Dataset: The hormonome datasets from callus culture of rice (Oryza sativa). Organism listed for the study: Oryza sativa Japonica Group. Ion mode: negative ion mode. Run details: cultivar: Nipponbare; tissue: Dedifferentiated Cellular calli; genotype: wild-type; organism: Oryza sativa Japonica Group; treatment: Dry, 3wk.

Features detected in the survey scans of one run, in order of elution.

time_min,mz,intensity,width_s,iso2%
7.90,137.004,5.3e2,3,-
7.91,137.030,7.1e2,3,-
7.92,136.992,2.3e3,17,-
7.93,136.974,1.4e3,6,-
7.94,141.039,8.9e2,3,-
7.94,137.044,9.0e2,4,-
7.99,141.050,1.0e6,6,-
8.00,137.061,1.4e4,6,-
8.02,141.031,3.5e3,4,-
8.04,141.044,3.6e3,4,-
8.04,141.069,2.0e3,3,-
8.07,141.039,5.7e2,2,-
8.08,137.024,2.1e5,35,-
8.10,141.044,1.3e3,2,-
8.12,137.043,1.1e3,2,-
8.13,141.031,3.0e3,5,-
8.17,137.061,3.0e3,5,-
8.19,137.036,2.8e3,12,-
8.21,137.061,3.8e3,14,-
8.21,141.092,1.9e4,15,-
8.26,137.097,7.4e3,7,-
8.29,141.031,3.6e3,9,-
8.29,136.999,5.9e2,2,-
8.32,137.072,6.7e2,2,-
8.33,141.045,1.2e3,6,-
8.33,140.994,8.0e2,3,-
8.36,136.999,9.5e2,7,-
8.36,140.986,2.3e4,11,-
8.37,137.044,8.2e2,14,-
8.40,141.017,1.8e4,17,-
8.40,136.992,4.6e3,9,-
8.42,141.031,3.5e3,23,-
8.42,137.049,2.0e3,7,-
8.44,137.052,1.5e3,7,-
8.52,141.056,1.2e4,3,-
8.53,137.061,2.8e3,7,-
8.55,137.036,2.4e3,6,-
8.55,136.991,2.4e3,7,-
8.56,137.097,6.1e3,8,-
8.56,137.061,3.8e3,8,-
8.58,141.019,2.0e4,5,-
8.59,141.056,1.4e4,5,-
8.60,141.050,8.6e3,11,-
8.61,141.038,9.1e3,6,-
8.62,141.092,1.9e4,9,-
8.66,140.986,2.5e4,9,-
8.68,141.056,1.6e4,4,-
8.68,137.036,3.1e3,7,-
8.69,136.992,2.8e3,2,-
8.69,137.004,6.6e2,3,-
8.72,347.099,4.5e4,5,-
8.74,349.151,1.0e6,11,-
8.75,347.136,3.3e5,6,-
8.77,347.207,6.3e4,30,-
8.78,349.115,5.4e5,9,-
8.80,349.187,1.8e7,5,-
8.83,347.089,2.0e5,6,-
8.85,349.133,1.5e4,5,-
8.87,347.147,9.0e3,6,-
8.87,347.226,2.2e3,2,-
8.88,347.159,5.2e3,2,-
8.91,347.172,1.5e6,11,-
8.95,349.051,2.1e3,2,-
8.97,349.088,3.0e3,2,-
8.99,349.134,2.2e4,7,-
9.01,347.190,2.2e4,6,-
9.01,347.154,2.4e4,26,-
9.01,347.144,4.4e3,2,-
9.02,349.187,2.9e6,6,-
9.04,349.163,1.2e6,5,-
9.05,349.151,7.7e5,6,-
9.19,347.081,8.8e3,6,-
9.20,347.190,2.5e4,5,-
9.21,349.097,8.7e4,10,-
9.31,347.145,1.1e4,4,-
9.32,346.984,1.7e3,3,-
9.37,349.105,1.5e4,11,-
9.38,349.133,3.4e4,12,-
9.38,347.126,7.1e5,6,-
9.39,349.178,2.1e4,12,-
9.41,347.172,9.2e5,9,-
9.43,347.135,2.8e5,8,-
9.44,349.187,4.2e5,6,-
9.45,346.995,8.1e4,47,-
9.46,349.115,6.0e4,6,-
9.47,349.088,1.0e4,5,-
9.47,347.207,5.3e4,11,-
9.48,349.202,2.3e4,4,-
9.52,174.093,8.5e2,2,-
9.53,174.049,1.3e3,6,-
9.53,174.091,9.5e2,3,-
9.59,179.083,7.9e3,9,-
9.63,179.088,1.3e4,8,-
9.63,178.999,4.1e3,37,-
9.65,174.102,9.5e2,3,-
9.70,179.119,2.6e4,6,-
9.71,174.122,9.1e2,2,-
9.72,179.091,4.4e3,6,-
9.79,174.092,1.4e3,3,-
9.79,179.002,2.5e3,6,-
9.82,174.085,2.4e5,25,-
9.83,179.014,9.3e3,53,-
9.85,174.078,2.1e3,4,-
9.87,179.108,4.9e3,8,-
9.88,174.122,4.5e3,8,-
9.89,174.096,1.5e3,7,-
9.89,174.102,6.4e2,2,-
9.96,179.056,7.2e3,46,-
9.96,179.046,2.0e3,14,-
10.00,174.049,1.7e3,8,-
10.01,174.041,2.4e3,51,-
10.10,179.048,1.4e5,7,-
10.11,174.102,1.6e3,5,-
10.15,174.049,1.3e3,7,-
10.15,179.040,1.1e3,2,-
10.19,179.002,1.1e5,6,-
10.20,174.068,5.2e3,6,-
10.23,179.010,7.7e3,72,-
10.25,174.092,9.2e2,3,-
10.27,174.049,1.8e3,3,-
10.27,179.119,6.1e4,6,-
10.29,179.035,1.7e5,9,-
10.34,174.122,3.8e3,3,-
10.34,174.096,2.2e3,9,-
10.36,174.078,1.3e3,9,-
10.37,174.049,1.5e3,16,-
10.38,174.122,4.5e3,6,-
10.43,179.057,6.7e3,17,-
10.43,179.108,6.1e3,8,-
10.56,174.028,1.5e3,4,-
10.56,179.079,2.0e3,5,-
10.59,179.088,3.2e5,8,-
10.63,174.085,2.6e5,8,-
10.66,174.111,8.8e2,3,-
10.71,174.056,4.0e4,9,-
10.71,179.002,9.6e2,10,-
10.78,179.119,1.6e3,7,-
10.81,174.078,2.3e3,4,-
10.81,179.014,6.3e3,9,-
10.85,174.049,1.3e3,5,-
10.98,179.081,3.0e3,6,-
10.99,174.049,1.7e3,11,-
11.00,174.110,2.3e3,6,-
11.00,179.072,4.3e5,8,-
11.04,174.122,1.7e4,7,-
11.08,179.061,1.7e3,7,-
11.08,179.119,1.4e3,5,-
11.10,179.002,6.9e2,3,-
11.13,179.014,7.8e3,30,-
11.14,178.978,9.9e3,29,-
11.15,174.078,1.7e4,8,-
11.17,179.063,2.5e3,3,-
11.21,179.072,4.0e5,8,-
11.24,174.020,2.2e3,67,-
11.26,179.082,2.2e3,3,-
11.29,179.119,1.3e3,8,-
11.30,174.122,1.7e4,11,-
11.32,179.027,1.4e3,5,-
11.34,179.027,3.1e3,3,-
11.37,179.035,6.4e5,8,-
11.40,179.056,6.6e3,47,-
11.40,179.046,3.0e3,4,-
11.45,174.078,1.5e3,4,-
11.45,174.049,1.0e3,4,-
11.45,179.046,2.1e3,3,-
11.54,263.112,1.7e5,5,-
11.54,269.249,1.7e3,4,-
11.55,269.088,9.1e3,6,-
11.58,269.049,1.5e3,4,-
11.60,263.041,1.6e3,8,-
11.64,263.129,6.9e3,10,-
11.65,269.060,1.3e3,3,-
11.65,269.006,9.8e2,3,-
11.66,263.177,1.7e3,10,-
11.68,263.069,9.7e3,9,-
11.69,263.041,1.4e3,3,-
11.70,263.124,2.3e3,4,-
11.72,269.115,6.6e3,15,-
11.72,269.159,1.9e3,12,-
11.76,263.041,1.4e3,3,-
11.77,269.060,1.6e3,8,-
11.82,263.150,3.5e5,8,-
11.85,263.104,1.0e4,17,-
11.91,269.088,2.4e3,5,-
11.94,263.125,4.5e3,8,-
11.95,269.249,1.6e3,2,-
11.99,269.159,4.6e3,3,-
11.99,263.041,1.6e3,7,-
12.01,269.140,1.6e6,6,-
12.04,269.167,6.1e3,6,-
12.05,269.151,9.7e3,7,-
12.05,263.093,2.1e4,24,-
12.07,269.067,4.2e4,6,-
12.10,269.079,2.3e3,5,-
12.11,269.094,1.0e4,6,-
12.13,263.129,1.3e5,7,-
12.16,269.195,2.2e3,6,-
12.17,263.140,2.0e4,6,-
12.18,263.077,2.0e4,8,-
12.19,269.103,1.9e5,9,-
